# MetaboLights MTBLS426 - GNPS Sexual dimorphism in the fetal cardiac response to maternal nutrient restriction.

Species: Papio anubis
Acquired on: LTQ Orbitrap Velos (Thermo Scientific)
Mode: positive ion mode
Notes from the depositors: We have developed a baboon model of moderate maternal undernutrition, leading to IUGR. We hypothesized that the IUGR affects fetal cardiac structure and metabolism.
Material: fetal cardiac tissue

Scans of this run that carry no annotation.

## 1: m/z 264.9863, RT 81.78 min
95.1139:85 122.1437:50 132.1025:393 133.0391:537 134.1228:53 135.0409:93 149.1757:61 151.0770:115 160.8813:41 163.0071:62 179.2148:79 181.0715:238 183.1920:63 187.1074:92 190.9490:135 205.1120:146 207.0774:253 209.2085:91 219.2279:148 223.0745:158 247.2394:999 248.0168:54 249.2612:46

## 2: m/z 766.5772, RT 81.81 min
184.0359:413 495.5757:45 526.5225:51 625.6075:999 707.6186:686 708.7416:48 723.6341:145 749.6267:76

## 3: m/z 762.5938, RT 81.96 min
184.0457:999 185.0201:150 621.7410:83 719.6722:148 744.9374:86

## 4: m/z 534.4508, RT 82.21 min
138.9252:66 222.1682:57 263.2809:60 308.0933:63 313.3634:71 327.3415:64 348.3639:56 362.3484:60 368.3585:58 390.1327:53 396.4045:87 403.2055:54 405.1904:66 424.4835:74 428.4217:98 438.4152:96 439.5154:117 446.4753:57 447.3398:73 449.4596:107 450.3521:89 452.6508:60 466.9999:63 471.1997:80 473.2527:120 474.3449:286 476.1034:252 477.0683:107 489.6667:110 492.2542:81 499.3320:151 506.7505:145 516.5505:999 517.5701:557 518.3428:85 525.5031:139

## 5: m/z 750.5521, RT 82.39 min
361.2952:265 364.2241:286 365.2401:46 387.3806:120 390.2958:999 392.3776:92 609.5686:75 626.6738:325 627.7084:43 707.5928:124 732.7071:208 733.8889:44

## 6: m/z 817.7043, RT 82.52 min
184.0346:999 185.0557:291 186.0344:81 676.8328:152 694.6790:84 757.8417:128 758.7591:569 759.7864:65 771.7361:46 774.6724:193 775.8055:61 799.8818:431 800.9272:45

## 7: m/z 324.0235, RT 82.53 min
222.9764:315 264.0030:411 264.9867:999

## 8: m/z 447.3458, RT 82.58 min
85.0674:240 99.0652:203 141.0583:823 148.9828:72 289.1478:999 307.2072:360

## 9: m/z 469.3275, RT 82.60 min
171.0359:74 213.1080:46 257.2296:49 281.1320:42 287.2344:47 315.3213:123 329.1825:999 330.3510:69 343.2795:54 395.3490:41 409.2350:338 410.4090:173 411.3022:89 430.4859:71 433.4929:40 439.2862:65 451.4205:456 452.4142:535 453.2552:53 460.2370:80 460.9736:64

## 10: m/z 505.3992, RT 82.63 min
197.1369:47 209.1270:58 273.2063:42 281.1627:94 301.1558:41 364.3838:40 385.3623:62 417.2891:84 420.2912:70 429.3820:92 443.6904:81 445.3421:187 446.2764:63 447.4406:221 448.5032:42 449.3934:56 455.6674:52 459.4343:75 462.0643:51 469.6842:55 478.5605:57 487.4707:999 488.3554:165 496.8132:175 497.5997:143

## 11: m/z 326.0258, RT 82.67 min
86.9792:57 88.1046:66 97.0907:61 151.1299:73 156.0405:54 170.1350:93 175.1689:46 182.0794:45 182.9725:169 184.1756:61 190.2213:46 203.9850:56 210.1588:56 211.1996:74 226.2155:119 237.0958:88 241.2756:141 241.9645:43 254.1672:46 265.2105:84 266.1790:999 267.1295:395 268.1497:217 270.2431:182 281.1873:48 284.2440:144 291.2930:240 307.3524:336 308.2828:630 309.3139:482

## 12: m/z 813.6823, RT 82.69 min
184.0085:999 528.3616:46 673.7447:115 753.8472:87 754.7850:120 755.6740:57 771.7079:130 795.7796:256

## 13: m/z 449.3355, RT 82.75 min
86.0662:186 99.1079:183 100.1054:57 141.0616:461 142.0974:696 143.1180:123 148.9373:72 151.1755:58 167.9248:67 178.9809:79 239.2721:61 289.0924:133 290.1686:621 291.2126:361 299.2744:60 307.2966:162 308.2360:263 309.2943:353 335.2041:145 361.3439:141 367.4249:127 387.3828:67 389.1269:382 390.1335:182 391.2596:472 403.3375:61 405.2124:65 406.2954:71 410.3652:73 413.4187:166 414.4513:56 419.2397:260 420.1406:135 431.3927:999 432.3906:401 433.3511:78

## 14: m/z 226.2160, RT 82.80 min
137.0454:92 140.0869:58 157.0313:86 164.0814:79 165.0907:54 166.0677:999 167.0784:225 181.0464:182 184.1292:126 184.9172:212 208.1754:511 209.0102:149

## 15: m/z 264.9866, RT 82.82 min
109.1403:47 123.1253:90 133.1143:254 153.2005:56 167.1806:53 177.1728:80 181.0569:72 191.1421:100 199.2319:141 203.2318:70 204.1240:70 205.1865:392 209.2424:79 221.0047:42 222.1985:88 229.2003:98 237.1446:149 247.2652:999

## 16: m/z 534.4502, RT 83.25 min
205.0203:82 256.2278:52 268.9933:52 309.3511:84 324.3353:50 347.0918:85 347.9762:63 349.4182:57 350.1941:67 353.4025:111 365.2986:54 414.4025:79 418.3748:73 421.4229:67 432.4952:97 445.4228:106 447.3452:136 449.3446:99 458.7758:57 460.3414:58 462.7569:51 471.3850:85 473.9977:217 474.6806:100 475.3990:193 476.3831:336 477.4082:230 481.5298:51 488.3593:139 490.5176:134 492.0195:53 499.4292:60 502.5537:80 516.5373:999 517.4486:658 525.9842:335

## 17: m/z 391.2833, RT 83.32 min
113.0851:234 149.0072:999 167.0066:211 260.9832:103 279.1897:843

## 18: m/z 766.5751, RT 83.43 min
184.0178:491 495.4939:51 526.3400:62 625.5770:999 707.5560:844 723.5114:150 748.6580:56 749.6851:101

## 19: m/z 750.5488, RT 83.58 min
359.2475:49 361.2972:193 364.3033:175 387.3469:101 390.3238:999 392.2451:86 609.7135:90 626.7117:354 707.7195:100 732.5815:206

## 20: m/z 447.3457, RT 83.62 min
85.0563:273 99.0693:179 141.0644:861 148.9918:92 289.1046:999 307.2244:372 429.4402:45

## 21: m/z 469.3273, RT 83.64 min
267.2263:41 295.1883:52 329.2365:999 330.2179:168 381.2097:54 387.2383:42 391.2727:43 408.4491:66 409.3715:277 410.2831:64 411.3961:110 427.5049:85 430.4668:69 433.4842:53 439.4441:51 450.6707:71 451.4467:391 452.4509:371 460.8857:106

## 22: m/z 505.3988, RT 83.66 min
122.9783:89 153.1984:43 179.1756:43 195.1938:49 235.1921:89 241.1505:82 243.1490:44 259.1836:40 283.0871:47 295.3216:45 364.3530:55 375.1654:56 379.2328:45 381.6805:48 387.3151:58 388.1576:61 421.2462:52 422.2833:51 444.8815:135 445.5403:247 446.4452:155 447.2236:228 449.3831:96 459.1786:82 463.4521:59 487.5686:999 488.5651:272 496.8056:318

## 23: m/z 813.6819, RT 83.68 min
184.0291:999 673.6947:122 753.6898:69 754.7309:106 755.7808:90 771.6655:150 795.8500:280

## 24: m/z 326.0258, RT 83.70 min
95.0762:47 108.9385:78 133.1200:44 138.0951:45 163.1347:56 168.0365:103 179.1389:68 181.0418:65 193.1980:86 227.2564:54 238.2365:108 251.2126:85 252.3066:117 265.0488:43 266.0553:999 267.1733:405 268.1112:206 269.1928:63 279.2884:47 282.2712:62 284.2330:223 291.3021:99 307.3468:218 308.3362:357

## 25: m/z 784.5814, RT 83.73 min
184.0222:999 600.7973:41 601.6442:127 724.7878:137 725.7167:601 726.5829:42 766.7814:56

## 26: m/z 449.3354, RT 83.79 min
97.9707:224 138.0001:630 149.0231:708 150.0265:465 159.1785:271 163.9766:290 166.0203:274 179.0267:999 224.9779:439 339.9206:256 354.0152:249 419.3387:379

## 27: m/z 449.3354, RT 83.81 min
99.0877:90 100.0886:62 141.0638:371 142.1071:429 143.1155:138 179.0598:49 219.2113:42 289.2223:334 290.2699:296 291.2242:359 307.2110:68 308.2922:41 309.2288:169 323.2086:48 333.2113:53 347.3138:44 373.3892:110 375.4238:47 379.4250:59 386.2791:120 389.2346:189 390.1500:45 391.2263:299 403.4223:58 408.1853:62 413.3078:112 419.2938:208 431.3717:999 432.3001:190 433.5199:72

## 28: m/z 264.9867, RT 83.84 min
221.9924:72 222.9766:999 223.9780:704 224.9788:272 264.9866:385

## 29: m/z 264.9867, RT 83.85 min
123.1179:80 125.0776:46 127.1017:48 132.1021:194 134.1318:80 163.1273:55 173.1783:67 177.2028:47 181.1008:125 191.1945:49 207.1475:65 219.2526:166 221.2552:99 223.1318:83 229.2332:100 236.1757:41 237.2654:111 247.2458:999

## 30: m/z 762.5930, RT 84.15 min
183.9919:999 184.9851:156 186.0995:69 621.5369:70 719.7227:92 744.7479:68 745.7444:88

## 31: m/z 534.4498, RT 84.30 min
152.0959:47 282.1960:42 303.3567:50 385.0397:72 392.7924:86 404.2568:41 429.2542:49 439.2739:72 447.3272:40 449.3090:129 452.5551:63 457.4456:45 458.2737:108 463.1794:44 468.4620:40 473.8745:49 474.5220:200 476.4496:239 477.2817:175 478.3613:55 489.4754:57 490.3348:83 492.6658:77 493.2943:69 498.1628:72 502.1042:45 504.1575:134 508.2495:46 516.5982:999 517.3987:399 518.3390:77 525.5162:190 526.4671:58

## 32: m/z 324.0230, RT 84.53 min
222.9765:165 264.0029:419 264.9868:999

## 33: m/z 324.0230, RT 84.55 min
109.0939:110 110.8735:74 138.0714:71 149.1897:46 163.0927:116 164.0746:128 178.9948:220 180.1750:180 183.2015:51 194.1763:128 209.9219:106 211.1911:69 227.1571:63 234.1660:45 239.2403:141 245.2343:51 250.2161:59 264.1819:340 265.1425:455 278.3269:67 281.1197:68 282.1974:230 288.1777:57 295.2948:127 305.3488:495 306.3321:999 315.0326:67

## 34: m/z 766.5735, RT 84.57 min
184.0477:531 495.5475:68 521.6985:47 526.4945:110 625.6585:999 706.6871:44 707.6876:900 708.7681:41 723.6509:155 748.8110:76 749.6882:83

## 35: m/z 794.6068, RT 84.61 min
184.0322:378 521.5972:40 523.6007:110 526.4990:43 549.5873:51 653.7011:999 734.7026:41 735.6857:747 736.5239:63

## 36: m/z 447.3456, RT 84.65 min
85.0840:270 99.1335:200 141.0912:929 148.9964:86 287.8820:43 289.1589:999 307.2291:410 429.4829:55

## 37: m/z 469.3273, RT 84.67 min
171.0541:52 223.2487:52 311.2722:44 329.2841:999 330.2280:123 381.3761:60 384.1762:52 391.7229:46 408.5003:52 409.4183:473 410.3441:121 411.4699:108 423.4576:60 426.6982:75 427.4909:69 433.4933:96 450.6542:116 451.5347:551 452.4729:556 460.8371:138

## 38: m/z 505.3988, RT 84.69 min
255.2695:43 277.2545:42 283.2862:67 331.8053:60 359.4323:65 405.3792:53 417.4792:157 420.2149:121 445.4233:306 446.5412:67 447.3484:218 461.5052:63 466.9457:64 487.5920:999 488.5098:99 489.2043:74 496.9647:290 497.8272:49

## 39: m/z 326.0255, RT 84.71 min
97.1307:72 109.1464:52 139.0883:57 161.0035:55 165.0225:83 166.2065:65 195.2294:44 199.0079:42 199.9985:94 205.2351:43 208.1854:40 226.1871:123 237.1243:55 239.1794:57 241.1667:94 244.2475:107 247.1411:75 251.0630:130 252.0886:40 262.2682:45 266.0602:955 267.1775:441 268.2793:56 270.2155:68 281.1194:181 282.0074:78 283.1853:84 284.1444:190 290.2931:229 294.1872:52 302.1031:85 307.2405:225 308.3421:999 309.2473:430

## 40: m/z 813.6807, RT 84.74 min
184.0459:999 673.8056:137 753.7703:73 754.7432:150 755.7183:115 771.6561:176 795.8296:247
